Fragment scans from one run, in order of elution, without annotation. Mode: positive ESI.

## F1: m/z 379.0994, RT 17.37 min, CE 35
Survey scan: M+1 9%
Product m/z | Relative intensity
----- | -----
111.9148 | 8.1
129.0931 | 15.2
180.9229 | 25.8
182.1766 | 8.1
247.0156 | 38.2
248.8468 | 8.2
249.7865 | 12.2
264.9513 | 10.5
273.2402 | 9.7
287.9121 | 15.5
288.9390 | 7.9
305.2886 | 100.0
316.0092 | 7.2
317.0481 | 9.5
319.2378 | 10.8
334.3084 | 9.0
360.0955 | 30.0
361.1123 | 83.5

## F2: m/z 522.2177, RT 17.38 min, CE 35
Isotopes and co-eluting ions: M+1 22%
Product m/z | Relative intensity
----- | -----
164.9201 | 16.2
181.9893 | 100.0
183.0342 | 6.6
184.1427 | 3.6
361.9778 | 2.9
395.0580 | 24.2

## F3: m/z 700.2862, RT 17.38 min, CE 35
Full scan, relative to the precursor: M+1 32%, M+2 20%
Product m/z | Relative intensity
----- | -----
360.1696 | 10.5
434.3416 | 64.3
505.8554 | 100.0
519.0231 | 65.3
553.3364 | 61.5
569.9089 | 42.6
571.2265 | 33.2
681.9728 | 35.8
682.9651 | 55.8

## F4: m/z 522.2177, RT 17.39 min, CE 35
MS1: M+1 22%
Product m/z | Relative intensity
----- | -----
164.9931 | 13.2
166.0724 | 14.7
182.0255 | 100.0
183.0529 | 67.9
315.1818 | 4.9
345.0292 | 14.9
353.2355 | 3.1
364.3517 | 6.4
390.9604 | 9.1
393.0611 | 3.0
394.1292 | 30.3

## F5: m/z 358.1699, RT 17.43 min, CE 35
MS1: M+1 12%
Product m/z | Relative intensity
----- | -----
114.9621 | 5.9
150.0203 | 2.2
209.0623 | 8.1
241.0036 | 2.3
258.0884 | 5.4
258.8723 | 28.4
294.8467 | 100.0
312.2032 | 3.1
313.8777 | 2.3
340.1076 | 5.7
340.8555 | 37.8

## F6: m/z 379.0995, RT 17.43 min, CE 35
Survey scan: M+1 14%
Product m/z | Relative intensity
----- | -----
129.1176 | 20.0
181.0002 | 24.1
242.8967 | 9.5
247.1566 | 63.5
249.0240 | 15.9
250.1619 | 14.6
264.7535 | 9.9
288.0070 | 32.0
288.9750 | 9.7
305.1857 | 100.0
306.0733 | 16.9
307.2534 | 7.4
317.1399 | 9.7
321.1093 | 6.4
334.1355 | 19.7
360.1104 | 31.4
361.0419 | 91.8
361.6517 | 6.2

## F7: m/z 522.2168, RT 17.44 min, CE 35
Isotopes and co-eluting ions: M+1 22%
Product m/z | Relative intensity
----- | -----
165.0590 | 14.3
165.9590 | 2.1
182.0068 | 100.0
183.0710 | 11.6
395.0760 | 18.2

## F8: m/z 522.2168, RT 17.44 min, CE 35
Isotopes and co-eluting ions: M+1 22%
Product m/z | Relative intensity
----- | -----
165.0925 | 17.0
166.1153 | 6.1
182.0240 | 100.0
183.0522 | 70.3
314.7001 | 4.5
345.0187 | 6.9
364.2102 | 5.2
391.0176 | 8.1
394.0870 | 22.1
505.2097 | 3.0
513.6994 | 3.8

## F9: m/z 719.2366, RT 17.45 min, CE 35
Product m/z | Relative intensity
----- | -----
233.9039 | 10.8
379.4665 | 57.7
547.0905 | 100.0
552.9302 | 12.1
658.9569 | 25.3
661.2820 | 29.9

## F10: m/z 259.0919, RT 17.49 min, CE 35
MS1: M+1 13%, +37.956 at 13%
Product m/z | Relative intensity
----- | -----
129.9780 | 100.0

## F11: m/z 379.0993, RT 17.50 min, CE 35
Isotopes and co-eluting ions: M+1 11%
Product m/z | Relative intensity
----- | -----
128.9819 | 33.8
180.9881 | 40.9
246.0824 | 8.6
247.1682 | 77.4
250.0284 | 23.7
272.1610 | 17.1
288.0593 | 39.2
306.2530 | 7.6
315.9523 | 24.0
317.0376 | 19.0
321.0599 | 11.3
332.3905 | 18.2
334.2483 | 15.2
351.1883 | 7.8
360.0486 | 47.5
361.2191 | 100.0
362.4442 | 18.5
369.2490 | 14.8

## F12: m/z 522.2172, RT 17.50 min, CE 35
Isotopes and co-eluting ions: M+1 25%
Product m/z | Relative intensity
----- | -----
165.0699 | 19.1
166.1188 | 10.9
182.0227 | 100.0
183.0220 | 66.6
315.1662 | 4.4
344.9445 | 4.4
364.1326 | 4.3
391.0911 | 8.3
394.0139 | 26.6
504.5285 | 3.1

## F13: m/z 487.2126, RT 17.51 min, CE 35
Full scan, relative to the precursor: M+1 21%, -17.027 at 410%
Product m/z | Relative intensity
----- | -----
146.9677 | 100.0
237.0502 | 3.3
276.8496 | 2.8
288.2243 | 4.8
296.3463 | 3.3
313.1753 | 15.4
313.8516 | 2.6
337.9615 | 3.2
358.1741 | 41.9
383.0705 | 16.8
389.4225 | 3.5
396.9562 | 32.4
401.1509 | 3.3
441.3310 | 7.0
443.1103 | 4.0
465.3905 | 11.5
467.2663 | 5.5
469.3482 | 16.9

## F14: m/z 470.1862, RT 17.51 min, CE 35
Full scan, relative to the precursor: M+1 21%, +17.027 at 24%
Product m/z | Relative intensity
----- | -----
263.1555 | 17.7
294.6753 | 11.4
296.0198 | 9.5
332.8740 | 20.7
337.8672 | 20.0
339.1199 | 33.6
340.7505 | 14.5
342.0840 | 82.0
349.1259 | 8.7
364.9534 | 9.1
367.2010 | 22.5
379.0442 | 4.7
380.8288 | 5.1
424.8913 | 36.8
425.5127 | 14.8
429.7769 | 5.3
453.2107 | 100.0
454.2068 | 10.3

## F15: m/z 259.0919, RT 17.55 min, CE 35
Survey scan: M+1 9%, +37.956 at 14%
Product m/z | Relative intensity
----- | -----
129.9660 | 100.0

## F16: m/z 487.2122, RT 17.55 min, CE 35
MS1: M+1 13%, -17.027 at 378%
Product m/z | Relative intensity
----- | -----
146.9433 | 100.0
256.9278 | 2.5
259.3278 | 2.7
294.0508 | 2.7
305.9568 | 4.8
312.9933 | 3.4
314.0794 | 6.6
353.1010 | 5.5
358.1415 | 27.1
360.2983 | 2.9
382.9611 | 14.1
397.1512 | 8.8
401.0215 | 5.5
422.4698 | 11.2
425.8943 | 3.4
440.9641 | 59.6
443.1977 | 16.8
469.0345 | 10.1

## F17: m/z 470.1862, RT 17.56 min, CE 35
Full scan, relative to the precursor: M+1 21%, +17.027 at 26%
Product m/z | Relative intensity
----- | -----
172.1750 | 10.9
174.9144 | 10.6
252.0378 | 8.6
261.9187 | 9.4
295.9018 | 20.3
329.1879 | 11.0
342.0366 | 100.0
346.7132 | 15.4
373.1015 | 11.3
374.3718 | 17.6
381.3203 | 14.1
391.1941 | 11.8
399.0016 | 15.3
424.1331 | 12.8
425.1286 | 49.3
427.9549 | 12.9
435.1421 | 9.5
452.9738 | 67.7

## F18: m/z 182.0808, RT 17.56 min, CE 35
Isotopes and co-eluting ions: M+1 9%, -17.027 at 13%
Product m/z | Relative intensity
----- | -----
136.0213 | 23.7
164.9410 | 100.0

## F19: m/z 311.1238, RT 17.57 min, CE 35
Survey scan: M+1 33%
Product m/z | Relative intensity
----- | -----
130.0164 | 11.8
131.0167 | 2.4
147.9181 | 2.2
164.9505 | 4.1
182.0744 | 100.0
200.0310 | 5.4
237.2819 | 2.7
238.9779 | 3.2
265.0806 | 35.8
269.7745 | 4.9
283.0893 | 8.1
293.0766 | 24.7
294.2535 | 14.3

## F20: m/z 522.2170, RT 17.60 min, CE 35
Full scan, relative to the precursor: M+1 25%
Product m/z | Relative intensity
----- | -----
164.9187 | 15.7
182.0097 | 100.0
313.9913 | 2.7

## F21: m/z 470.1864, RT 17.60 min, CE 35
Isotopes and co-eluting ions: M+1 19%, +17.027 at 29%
Product m/z | Relative intensity
----- | -----
256.0670 | 2.1
258.8120 | 6.5
261.9787 | 44.8
278.3062 | 4.2
292.2146 | 4.6
294.2142 | 4.9
295.1195 | 15.7
337.8636 | 100.0
340.2388 | 16.8
341.0240 | 21.9
405.7760 | 7.0
424.1064 | 2.9
426.1244 | 4.9
434.2145 | 4.4

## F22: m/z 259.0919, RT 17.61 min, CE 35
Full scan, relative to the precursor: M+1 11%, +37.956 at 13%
Product m/z | Relative intensity
----- | -----
129.9381 | 100.0

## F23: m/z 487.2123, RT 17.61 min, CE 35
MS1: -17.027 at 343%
Product m/z | Relative intensity
----- | -----
147.0760 | 100.0
165.0811 | 5.0
305.0792 | 4.6
306.8760 | 5.7
312.9314 | 7.2
325.0342 | 7.3
327.1038 | 13.1
338.7233 | 3.5
358.0616 | 38.7
363.2594 | 10.5
382.8109 | 10.2
394.7126 | 4.3
397.1652 | 10.0
400.9610 | 4.8
413.3096 | 5.2
441.0438 | 23.4
458.2647 | 5.1
469.3415 | 18.0

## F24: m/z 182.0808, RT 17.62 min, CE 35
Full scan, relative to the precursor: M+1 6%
Product m/z | Relative intensity
----- | -----
135.9801 | 23.0
164.9533 | 100.0

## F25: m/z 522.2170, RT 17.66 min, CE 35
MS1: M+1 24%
Product m/z | Relative intensity
----- | -----
164.9586 | 16.9
182.0072 | 100.0
314.1050 | 3.4

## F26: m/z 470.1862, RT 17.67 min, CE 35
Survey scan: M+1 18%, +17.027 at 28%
Product m/z | Relative intensity
----- | -----
229.2599 | 5.8
244.0470 | 6.8
259.0233 | 26.8
261.8118 | 82.2
289.2757 | 10.6
292.1931 | 7.8
295.3365 | 9.4
325.0657 | 7.2
337.3978 | 42.1
338.0274 | 100.0
340.8751 | 41.3
365.1467 | 19.5
366.3030 | 14.5
405.8177 | 9.7
423.9339 | 14.3
433.3539 | 6.5
438.1174 | 9.3
452.0417 | 13.0

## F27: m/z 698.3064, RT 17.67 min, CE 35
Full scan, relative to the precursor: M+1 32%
Product m/z | Relative intensity
----- | -----
361.1885 | 100.0
524.5029 | 58.5
526.2392 | 87.0
568.7664 | 54.3
569.5457 | 26.8
680.5775 | 68.2

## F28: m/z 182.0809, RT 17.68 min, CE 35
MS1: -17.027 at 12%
Product m/z | Relative intensity
----- | -----
136.0968 | 26.9
164.9982 | 100.0

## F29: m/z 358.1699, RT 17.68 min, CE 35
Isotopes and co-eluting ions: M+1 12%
Product m/z | Relative intensity
----- | -----
144.9053 | 4.4
163.1379 | 4.1
180.0411 | 6.1
212.0983 | 3.9
258.8981 | 7.6
276.8790 | 6.1
288.8427 | 18.8
294.2068 | 13.7
295.1161 | 7.0
296.0141 | 8.3
296.9718 | 9.3
306.8680 | 13.8
314.1399 | 7.2
324.1336 | 18.7
324.8682 | 100.0
337.2004 | 4.6
341.9559 | 18.2
342.9549 | 72.9

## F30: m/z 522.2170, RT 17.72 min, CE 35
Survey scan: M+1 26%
Product m/z | Relative intensity
----- | -----
164.9745 | 16.6
182.0139 | 100.0
314.0982 | 3.6

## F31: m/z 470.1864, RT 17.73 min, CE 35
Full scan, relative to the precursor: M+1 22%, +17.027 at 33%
Product m/z | Relative intensity
----- | -----
186.9482 | 3.1
208.9618 | 10.9
244.0557 | 6.4
258.7620 | 16.0
262.1270 | 58.5
291.9435 | 7.4
295.0281 | 21.7
337.8787 | 100.0
340.2739 | 12.7
340.9936 | 19.3
365.0914 | 4.9
366.0529 | 9.6
381.2746 | 4.3
382.1688 | 4.7
417.2612 | 5.4
424.0468 | 15.5
451.3120 | 4.4
452.1420 | 3.3

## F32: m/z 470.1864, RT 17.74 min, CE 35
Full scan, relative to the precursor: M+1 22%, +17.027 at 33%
Product m/z | Relative intensity
----- | -----
262.2731 | 56.8
263.2931 | 58.9
277.1065 | 39.3
289.0618 | 15.0
296.1024 | 75.8
317.0453 | 16.8
323.0977 | 69.6
325.3369 | 18.7
331.2635 | 16.5
335.1309 | 22.4
341.9183 | 26.8
349.2925 | 16.8
380.8729 | 18.0
399.2256 | 29.4
409.3507 | 17.1
424.8155 | 81.4
445.2892 | 31.3
453.1602 | 100.0

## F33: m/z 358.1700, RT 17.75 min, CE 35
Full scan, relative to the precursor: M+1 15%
Product m/z | Relative intensity
----- | -----
127.1081 | 5.8
144.9324 | 3.9
162.8668 | 4.5
180.0499 | 5.4
198.1070 | 4.9
258.9397 | 6.0
260.9491 | 3.8
276.8868 | 5.6
288.9551 | 19.5
294.3383 | 22.9
295.8818 | 11.6
297.0522 | 11.9
307.0654 | 8.3
313.9421 | 7.0
324.8248 | 100.0
341.6974 | 8.0
342.3211 | 17.9
342.9934 | 69.4

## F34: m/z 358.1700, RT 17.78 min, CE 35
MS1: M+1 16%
Product m/z | Relative intensity
----- | -----
115.0328 | 5.9
150.1437 | 2.4
162.9469 | 2.6
178.9102 | 2.9
208.7922 | 14.4
225.9629 | 3.1
241.0255 | 2.1
257.7960 | 2.9
258.8143 | 35.2
295.0799 | 100.0

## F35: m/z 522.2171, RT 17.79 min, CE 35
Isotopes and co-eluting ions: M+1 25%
Product m/z | Relative intensity
----- | -----
164.9706 | 13.9
165.9715 | 2.7
182.0266 | 100.0
183.0918 | 14.9
184.1294 | 2.6
395.1382 | 11.3

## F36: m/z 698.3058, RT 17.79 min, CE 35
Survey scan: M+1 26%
Product m/z | Relative intensity
----- | -----
250.8410 | 18.4
460.0265 | 22.6
548.1677 | 9.2
565.7465 | 50.1
569.2106 | 63.7
652.2455 | 100.0

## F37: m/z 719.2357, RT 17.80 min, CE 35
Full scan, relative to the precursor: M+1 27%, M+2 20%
Product m/z | Relative intensity
----- | -----
379.2780 | 65.2
445.3554 | 44.8
481.4296 | 30.1
499.2336 | 65.2
543.5989 | 44.7
544.9308 | 51.7
700.6821 | 100.0

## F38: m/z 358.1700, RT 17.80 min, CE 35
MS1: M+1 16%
Product m/z | Relative intensity
----- | -----
162.9012 | 4.7
179.9918 | 4.5
198.0900 | 7.7
259.9926 | 6.5
271.2274 | 11.5
288.8708 | 17.1
294.2365 | 20.2
295.2104 | 9.6
296.0680 | 9.4
297.0446 | 13.7
306.2054 | 5.7
307.0089 | 5.3
314.0738 | 8.5
315.9150 | 6.6
324.2580 | 15.5
324.9142 | 97.6
341.6782 | 16.4
342.7278 | 100.0

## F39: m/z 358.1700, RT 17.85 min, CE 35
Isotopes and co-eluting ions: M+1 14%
Product m/z | Relative intensity
----- | -----
114.9073 | 4.6
150.0723 | 2.6
178.8427 | 2.7
208.9272 | 12.0
240.9630 | 2.0
258.0977 | 6.7
258.8495 | 24.8
294.8670 | 100.0
339.2744 | 2.2

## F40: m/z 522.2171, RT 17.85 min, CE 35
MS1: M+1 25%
Product m/z | Relative intensity
----- | -----
164.9866 | 19.8
166.0852 | 7.1
182.0534 | 100.0
183.0764 | 49.4
314.0804 | 4.0
314.9728 | 2.0
390.8444 | 2.1
393.9553 | 11.2

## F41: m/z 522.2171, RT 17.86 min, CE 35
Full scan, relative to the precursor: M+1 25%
Product m/z | Relative intensity
----- | -----
164.9695 | 16.5
166.0199 | 4.7
182.0103 | 100.0
183.0768 | 28.3
315.0846 | 2.1
395.0909 | 10.1

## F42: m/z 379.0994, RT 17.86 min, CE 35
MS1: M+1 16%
Product m/z | Relative intensity
----- | -----
129.0829 | 10.1
181.1639 | 7.6
181.9421 | 7.0
221.2174 | 6.6
247.0724 | 100.0
249.2574 | 6.7
259.9456 | 9.2
263.0339 | 8.8
267.1140 | 6.4
272.3072 | 9.4
291.2281 | 9.0
305.3130 | 94.2
316.2339 | 11.6
318.7987 | 17.7
333.2323 | 8.1
334.2469 | 9.3
360.2433 | 6.7
361.1588 | 73.9

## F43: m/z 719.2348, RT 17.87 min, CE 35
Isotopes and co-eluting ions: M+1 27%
Product m/z | Relative intensity
----- | -----
341.1853 | 38.5
395.0916 | 45.0
466.5074 | 100.0
553.2009 | 33.2
567.0942 | 39.7

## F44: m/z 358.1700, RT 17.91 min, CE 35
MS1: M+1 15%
Product m/z | Relative intensity
----- | -----
114.9594 | 5.8
150.0074 | 3.4
163.0052 | 3.3
178.8719 | 2.9
208.9301 | 10.2
226.0919 | 3.2
258.2967 | 15.3
258.9756 | 24.8
276.7950 | 2.2
295.0031 | 100.0
339.6931 | 6.2
340.8150 | 48.1

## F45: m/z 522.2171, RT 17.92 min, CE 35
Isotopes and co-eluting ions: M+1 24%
Product m/z | Relative intensity
----- | -----
164.9832 | 15.2
166.0250 | 12.8
182.0002 | 100.0
183.0752 | 61.9
352.3682 | 4.1
390.9012 | 2.0
394.0447 | 7.3

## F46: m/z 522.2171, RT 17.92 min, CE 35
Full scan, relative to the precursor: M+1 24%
Product m/z | Relative intensity
----- | -----
165.0058 | 15.2
166.0256 | 2.8
182.0416 | 100.0
183.1156 | 24.0
395.1205 | 10.3

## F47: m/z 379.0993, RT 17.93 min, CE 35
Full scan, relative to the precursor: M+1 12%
Product m/z | Relative intensity
----- | -----
181.0729 | 12.3
182.1173 | 24.5
203.2195 | 8.4
246.0016 | 8.0
247.0824 | 100.0
248.9888 | 10.7
272.0168 | 10.0
288.1003 | 13.6
289.0114 | 12.6
314.9411 | 9.6
319.3037 | 14.5
321.1595 | 8.1
331.1199 | 18.8
333.8628 | 41.3
337.7327 | 8.0
360.9434 | 58.8
362.1885 | 7.6
370.1023 | 14.9

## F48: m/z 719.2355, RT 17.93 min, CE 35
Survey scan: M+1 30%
Product m/z | Relative intensity
----- | -----
395.2042 | 23.2
441.2490 | 60.2
497.1453 | 48.3
556.8824 | 62.9
587.3953 | 49.1
589.3736 | 84.0
674.4211 | 60.0
676.0451 | 34.6
701.8470 | 100.0

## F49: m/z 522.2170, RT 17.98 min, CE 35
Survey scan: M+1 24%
Product m/z | Relative intensity
----- | -----
165.0482 | 12.1
166.1220 | 11.4
182.0349 | 100.0
183.1011 | 57.1
315.1793 | 4.0
353.1237 | 3.6
376.2473 | 2.5
390.9915 | 2.1
393.3356 | 2.2
394.0811 | 8.5

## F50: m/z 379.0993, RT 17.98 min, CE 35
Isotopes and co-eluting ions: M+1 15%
Product m/z | Relative intensity
----- | -----
112.0945 | 6.6
181.1320 | 8.9
182.0668 | 10.5
234.1278 | 7.8
244.0836 | 9.3
247.0907 | 68.3
249.0060 | 8.2
266.7391 | 9.0
288.1492 | 12.2
297.0436 | 7.1
305.2630 | 32.6
316.2960 | 8.5
323.0430 | 6.3
329.0107 | 9.4
331.1329 | 5.7
332.0414 | 7.9
360.4204 | 14.6
361.1985 | 100.0

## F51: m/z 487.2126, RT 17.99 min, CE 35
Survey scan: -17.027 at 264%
Product m/z | Relative intensity
----- | -----
146.9365 | 100.0
181.9995 | 9.9
287.3520 | 10.9
298.0674 | 18.8
312.9015 | 11.1
327.1503 | 7.9
341.0287 | 7.8
352.7656 | 10.0
358.1783 | 43.2
365.3223 | 8.8
372.4109 | 15.8
383.2755 | 18.8
396.7196 | 8.3
405.2881 | 17.4
409.3212 | 9.1
425.2173 | 15.5
440.8414 | 41.3
468.9597 | 14.0

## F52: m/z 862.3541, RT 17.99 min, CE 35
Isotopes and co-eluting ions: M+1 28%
Product m/z | Relative intensity
----- | -----
356.9853 | 100.0
670.4473 | 79.3

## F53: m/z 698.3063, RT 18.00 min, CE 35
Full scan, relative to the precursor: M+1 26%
Product m/z | Relative intensity
----- | -----
286.3431 | 13.5
339.2891 | 16.3
473.9551 | 57.7
519.2567 | 15.4
530.2988 | 100.0
594.2814 | 40.4
656.3102 | 27.2
676.4348 | 14.0

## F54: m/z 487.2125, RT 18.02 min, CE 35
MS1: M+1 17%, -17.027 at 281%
Product m/z | Relative intensity
----- | -----
147.0219 | 100.0
213.2630 | 26.8
261.2204 | 18.7
306.3008 | 29.6
324.9937 | 31.7
328.7122 | 22.0
349.2668 | 15.5
354.2744 | 11.8
356.6874 | 25.0
358.1800 | 57.2
383.0874 | 54.3
397.1993 | 18.5
405.4933 | 5.7
408.7420 | 18.5
440.8925 | 42.8
443.3228 | 16.7
469.1264 | 22.5

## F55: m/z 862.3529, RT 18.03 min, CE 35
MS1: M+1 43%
Product m/z | Relative intensity
----- | -----
518.7266 | 59.6
716.2333 | 27.8
772.4094 | 100.0
789.9013 | 39.3

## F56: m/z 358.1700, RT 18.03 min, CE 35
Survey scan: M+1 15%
Product m/z | Relative intensity
----- | -----
114.9163 | 5.7
178.8362 | 2.8
179.8529 | 2.4
208.9158 | 6.4
209.8624 | 8.6
227.1106 | 2.7
258.7129 | 13.4
259.7939 | 28.1
278.1003 | 2.8
286.0444 | 8.2
294.2755 | 35.1
295.0798 | 44.2
296.0046 | 100.0
313.0529 | 27.1
314.8355 | 10.1
340.3069 | 10.8
340.9259 | 27.4
341.8468 | 48.7

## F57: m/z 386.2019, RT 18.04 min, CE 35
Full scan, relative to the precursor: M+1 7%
Product m/z | Relative intensity
----- | -----
114.9662 | 6.9
165.1128 | 17.9
176.0643 | 2.6
182.0517 | 100.0
204.9525 | 3.0
258.9406 | 12.4
293.9505 | 4.2
294.9594 | 5.8
295.9801 | 2.6
323.3922 | 3.0
340.2031 | 7.3
342.1102 | 7.4
345.1667 | 6.0
350.2005 | 3.7
363.1060 | 6.8
366.1322 | 7.2
368.1776 | 14.2
371.1038 | 2.8

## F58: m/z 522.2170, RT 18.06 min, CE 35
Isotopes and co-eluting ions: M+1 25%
Product m/z | Relative intensity
----- | -----
164.9650 | 15.6
181.9855 | 100.0
314.1326 | 3.6

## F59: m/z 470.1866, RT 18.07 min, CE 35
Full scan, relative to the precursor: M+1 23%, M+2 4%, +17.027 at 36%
Product m/z | Relative intensity
----- | -----
182.0125 | 3.9
225.7803 | 3.5
258.9564 | 24.3
261.7935 | 60.2
263.0793 | 3.9
263.9948 | 5.1
294.9272 | 29.7
336.2726 | 5.9
337.8768 | 100.0
340.6653 | 13.1
365.2682 | 5.8
366.3407 | 6.9
378.3403 | 4.0
423.3108 | 20.6
424.2290 | 43.7
437.5111 | 3.6
452.0138 | 14.4
453.3374 | 5.9

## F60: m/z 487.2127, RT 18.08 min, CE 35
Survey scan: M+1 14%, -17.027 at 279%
Product m/z | Relative intensity
----- | -----
146.9092 | 100.0
164.9465 | 4.8
233.2690 | 3.7
278.1262 | 12.5
279.2429 | 10.6
288.1364 | 7.4
346.8695 | 4.4
355.0022 | 5.6
358.2721 | 9.8
365.3218 | 8.0
382.9394 | 18.9
421.1394 | 25.1
423.2163 | 13.0
441.0764 | 25.3
443.3992 | 5.3
455.1137 | 4.6
469.3948 | 9.5
477.6519 | 7.5

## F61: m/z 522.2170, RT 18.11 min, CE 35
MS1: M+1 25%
Product m/z | Relative intensity
----- | -----
165.0892 | 16.9
182.0450 | 100.0
314.1096 | 2.5

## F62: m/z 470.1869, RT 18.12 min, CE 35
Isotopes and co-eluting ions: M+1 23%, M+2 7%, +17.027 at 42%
Product m/z | Relative intensity
----- | -----
208.9566 | 10.6
226.1219 | 6.1
246.2224 | 3.5
258.2538 | 10.9
261.9520 | 75.9
280.0944 | 5.0
290.2823 | 5.1
291.8618 | 11.0
294.8967 | 25.0
337.9209 | 100.0
340.3734 | 7.1
341.2664 | 18.1
366.3871 | 4.1
378.2603 | 6.1
380.3433 | 3.7
424.1714 | 12.9
434.1725 | 4.7
452.2207 | 8.0

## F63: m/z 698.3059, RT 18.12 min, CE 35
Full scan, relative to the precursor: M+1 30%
Product m/z | Relative intensity
----- | -----
356.9391 | 47.0
523.2931 | 23.7
553.4017 | 100.0
579.0565 | 72.1
655.1108 | 54.0

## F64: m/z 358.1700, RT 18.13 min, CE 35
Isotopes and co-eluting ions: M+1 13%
Product m/z | Relative intensity
----- | -----
114.9587 | 6.2
164.1110 | 2.9
178.8183 | 3.1
179.8907 | 3.5
208.9036 | 14.0
209.9225 | 6.3
225.9992 | 3.3
227.1039 | 3.9
241.9974 | 2.5
259.7221 | 47.2
286.2386 | 15.1
294.3683 | 42.5
295.1674 | 74.5
296.0146 | 100.0
313.1395 | 24.8
339.9232 | 6.4
340.7236 | 48.8
341.8736 | 61.1

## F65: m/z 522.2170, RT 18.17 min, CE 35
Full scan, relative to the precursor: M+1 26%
Product m/z | Relative intensity
----- | -----
164.9655 | 17.7
182.0058 | 100.0
314.0345 | 2.7

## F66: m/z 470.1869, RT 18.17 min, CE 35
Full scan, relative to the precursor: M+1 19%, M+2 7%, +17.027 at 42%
Product m/z | Relative intensity
----- | -----
181.9526 | 7.9
244.0897 | 10.8
258.2510 | 15.8
259.0839 | 7.0
261.8148 | 86.6
290.9341 | 7.9
292.0697 | 12.2
294.9916 | 36.3
338.0518 | 100.0
340.0905 | 10.3
340.8709 | 20.7
352.0828 | 12.3
354.2661 | 13.9
356.9024 | 4.9
379.0826 | 5.0
404.0259 | 7.4
424.1665 | 21.2
452.2274 | 5.8

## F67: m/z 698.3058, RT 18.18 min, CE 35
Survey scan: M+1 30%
Product m/z | Relative intensity
----- | -----
277.1538 | 89.2
281.0812 | 93.7
314.2943 | 100.0
437.3785 | 45.2
654.1730 | 50.0

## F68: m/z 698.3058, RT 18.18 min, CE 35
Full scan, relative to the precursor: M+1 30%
Product m/z | Relative intensity
----- | -----
286.0057 | 27.0
499.2697 | 61.8
525.0489 | 63.1
569.5168 | 65.4
654.2348 | 66.6
681.6815 | 100.0

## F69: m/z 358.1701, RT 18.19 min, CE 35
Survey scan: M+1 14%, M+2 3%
Product m/z | Relative intensity
----- | -----
114.9145 | 11.8
115.9027 | 5.3
162.9885 | 5.3
163.9998 | 3.7
208.8669 | 13.4
209.8819 | 12.2
258.8130 | 26.3
259.9004 | 32.8
277.9391 | 7.7
286.2285 | 9.1
294.2264 | 47.4
295.1703 | 88.8
296.1025 | 100.0
313.0540 | 17.8
314.7278 | 6.9
339.9684 | 10.3
341.1975 | 63.8
341.9542 | 33.8

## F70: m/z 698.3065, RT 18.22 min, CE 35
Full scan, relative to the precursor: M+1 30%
Product m/z | Relative intensity
----- | -----
330.2782 | 83.2
363.3058 | 89.7
566.2320 | 100.0
568.3425 | 94.8
620.2241 | 57.9
679.9263 | 34.5

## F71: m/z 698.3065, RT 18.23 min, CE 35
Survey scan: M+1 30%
Product m/z | Relative intensity
----- | -----
287.3230 | 73.1
328.9008 | 62.3
548.8120 | 44.1
606.9451 | 64.5
652.8287 | 75.0
681.1505 | 100.0

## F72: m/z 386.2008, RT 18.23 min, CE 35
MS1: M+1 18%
Product m/z | Relative intensity
----- | -----
162.8218 | 12.0
164.9223 | 18.3
182.0197 | 100.0
205.0481 | 10.0
218.8196 | 10.2
222.9910 | 15.0
258.7231 | 51.6
295.0800 | 65.5
296.3600 | 15.1
313.6948 | 8.8
340.3799 | 25.5
341.7127 | 30.4
342.6663 | 21.2
345.1844 | 10.4
363.1439 | 18.2
366.1450 | 8.2
368.0492 | 44.2
369.4493 | 13.8

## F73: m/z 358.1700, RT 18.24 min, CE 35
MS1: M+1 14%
Product m/z | Relative intensity
----- | -----
127.0566 | 5.2
197.9697 | 4.8
256.1454 | 8.3
258.8211 | 8.4
259.8323 | 4.8
260.8203 | 9.3
271.1671 | 26.5
289.0557 | 12.9
294.1295 | 57.8
294.8829 | 17.7
295.9730 | 22.3
296.9178 | 26.6
306.8395 | 13.8
324.7891 | 100.0
337.1347 | 6.8
341.2682 | 15.5
342.1913 | 33.0
343.0204 | 61.1

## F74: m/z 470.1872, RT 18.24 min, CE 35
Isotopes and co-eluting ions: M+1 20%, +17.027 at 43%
Product m/z | Relative intensity
----- | -----
181.9174 | 27.8
227.9515 | 51.8
244.9778 | 20.2
262.1441 | 51.5
296.9113 | 20.4
306.1431 | 24.3
318.9301 | 28.1
320.9174 | 31.5
323.1777 | 33.0
324.0359 | 26.3
339.0556 | 71.1
360.3977 | 23.9
379.1285 | 22.8
381.0374 | 42.4
385.2427 | 25.5
391.1064 | 22.9
425.2085 | 100.0
452.9657 | 29.2

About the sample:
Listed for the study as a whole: Petroselinum crispum, blank sample
Acquired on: LTQ-FT (Thermo Fisher Scientific)
This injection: cultivar: Paramount; organism: Petroselinum crispum; treatment: cultivation shelf grown; tissue: root
Dataset: LC-MS analysis of parsley
